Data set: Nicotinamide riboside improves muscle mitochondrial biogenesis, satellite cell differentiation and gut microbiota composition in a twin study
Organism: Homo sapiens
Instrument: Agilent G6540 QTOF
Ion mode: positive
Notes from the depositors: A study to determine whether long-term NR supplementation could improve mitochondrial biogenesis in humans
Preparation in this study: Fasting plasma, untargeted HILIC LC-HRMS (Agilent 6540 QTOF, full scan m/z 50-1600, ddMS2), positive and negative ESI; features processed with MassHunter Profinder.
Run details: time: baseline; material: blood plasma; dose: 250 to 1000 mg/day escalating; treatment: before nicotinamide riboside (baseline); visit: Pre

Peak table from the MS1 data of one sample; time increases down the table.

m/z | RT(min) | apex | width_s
516.247 | 2.16 | 1.2e3 | 5
195.148 | 2.16 | 4.7e2 | 15
577.213 | 2.16 | 4.3e2 | 4
210.159 | 2.16 | 4.2e2 | 10
346.134 | 2.16 | 4.0e2 | 4
298.115 | 2.17 | 2.1e3 | 4
522.256 | 2.17 | 1.5e3 | 4
977.561 | 2.17 | 8.1e2 | 4
316.322 | 2.17 | 7.3e2 | 8
702.535 | 2.17 | 6.5e2 | 16
644.495 | 2.17 | 6.5e2 | 45
166.072 | 2.17 | 5.3e2 | 3
257.223 | 2.18 | 5.9e2 | 15
172.097 | 2.18 | 4.5e2 | 6
224.131 | 2.18 | 4.3e2 | 11
515.320 | 2.18 | 4.2e2 | 3
386.121 | 2.18 | 3.9e2 | 4
697.340 | 2.19 | 1.0e3 | 5
282.279 | 2.19 | 6.9e2 | 25
272.233 | 2.19 | 6.5e2 | 34
364.308 | 2.19 | 4.7e2 | 7
931.578 | 2.19 | 4.6e2 | 3
439.382 | 2.20 | 1.5e3 | 82
245.187 | 2.20 | 1.5e3 | 4
144.102 | 2.20 | 1.4e3 | 4
227.174 | 2.20 | 1.3e3 | 27
336.315 | 2.20 | 1.1e3 | 57
242.224 | 2.20 | 5.4e2 | 5
280.238 | 2.20 | 4.6e2 | 13
352.322 | 2.20 | 4.5e2 | 9
169.134 | 2.20 | 4.1e2 | 4
384.348 | 2.21 | 1.6e3 | 56
658.511 | 2.21 | 1.3e3 | 14
492.248 | 2.21 | 7.6e2 | 2
428.385 | 2.21 | 6.7e2 | 10
229.195 | 2.21 | 6.2e2 | 7
708.498 | 2.21 | 4.6e2 | 47
498.258 | 2.22 | 8.4e2 | 6
224.074 | 2.22 | 4.4e2 | 4
543.181 | 2.22 | 4.1e2 | 3
230.139 | 2.23 | 8.2e2 | 2
251.153 | 2.23 | 5.5e2 | 6
90.935 | 2.24 | 6.6e2 | 29
318.184 | 2.24 | 4.5e2 | 5
234.100 | 2.24 | 4.3e2 | 6
271.093 | 2.25 | 1.7e3 | 4
193.143 | 2.25 | 6.1e2 | 9
147.149 | 2.25 | 5.6e2 | 2
782.563 | 2.25 | 5.4e2 | 6
200.140 | 2.26 | 2.1e3 | 4
469.393 | 2.26 | 9.2e2 | 31
381.340 | 2.26 | 8.5e2 | 6
212.141 | 2.26 | 8.1e2 | 7
322.285 | 2.26 | 7.1e2 | 24
521.343 | 2.26 | 5.4e2 | 3
159.066 | 2.26 | 4.9e2 | 4
365.345 | 2.26 | 4.6e2 | 13
148.112 | 2.26 | 4.6e2 | 4
454.374 | 2.26 | 4.5e2 | 9
452.280 | 2.27 | 1.2e3 | 5
363.308 | 2.27 | 6.6e2 | 4
488.298 | 2.27 | 4.9e2 | 4
474.260 | 2.27 | 4.7e2 | 4
213.195 | 2.27 | 4.7e2 | 17
406.206 | 2.27 | 4.3e2 | 6
472.373 | 2.27 | 3.8e2 | 10
410.351 | 2.28 | 5.2e2 | 7
364.307 | 2.28 | 4.7e2 | 4
189.067 | 2.28 | 4.4e2 | 3
498.399 | 2.28 | 4.3e2 | 13
290.287 | 2.28 | 4.3e2 | 5
466.314 | 2.28 | 4.2e2 | 5
364.143 | 2.29 | 5.6e2 | 9
158.964 | 2.29 | 5.1e2 | 8
90.092 | 2.30 | 5.5e2 | 4
299.137 | 2.30 | 5.3e2 | 5
172.097 | 2.30 | 5.3e2 | 6
170.129 | 2.30 | 4.1e2 | 9
117.102 | 2.30 | 4.0e2 | 7
296.150 | 2.31 | 9.3e2 | 5
168.121 | 2.31 | 7.0e2 | 5
319.284 | 2.32 | 5.3e2 | 11
601.472 | 2.32 | 4.5e2 | 27
351.326 | 2.33 | 5.7e2 | 4
372.273 | 2.33 | 4.8e2 | 9
309.299 | 2.33 | 4.6e2 | 20
89.059 | 2.33 | 4.3e2 | 10
497.424 | 2.34 | 8.6e2 | 86
312.156 | 2.34 | 5.5e2 | 4
408.328 | 2.34 | 5.0e2 | 5
256.174 | 2.34 | 3.9e2 | 9
181.169 | 2.34 | 3.7e2 | 4
541.450 | 2.35 | 6.9e2 | 19
672.523 | 2.35 | 6.2e2 | 34
251.152 | 2.35 | 5.1e2 | 9
250.144 | 2.36 | 1.4e3 | 4
425.366 | 2.36 | 1.0e3 | 20
237.230 | 2.36 | 8.2e2 | 5
243.208 | 2.36 | 4.4e2 | 7
349.293 | 2.36 | 3.7e2 | 5
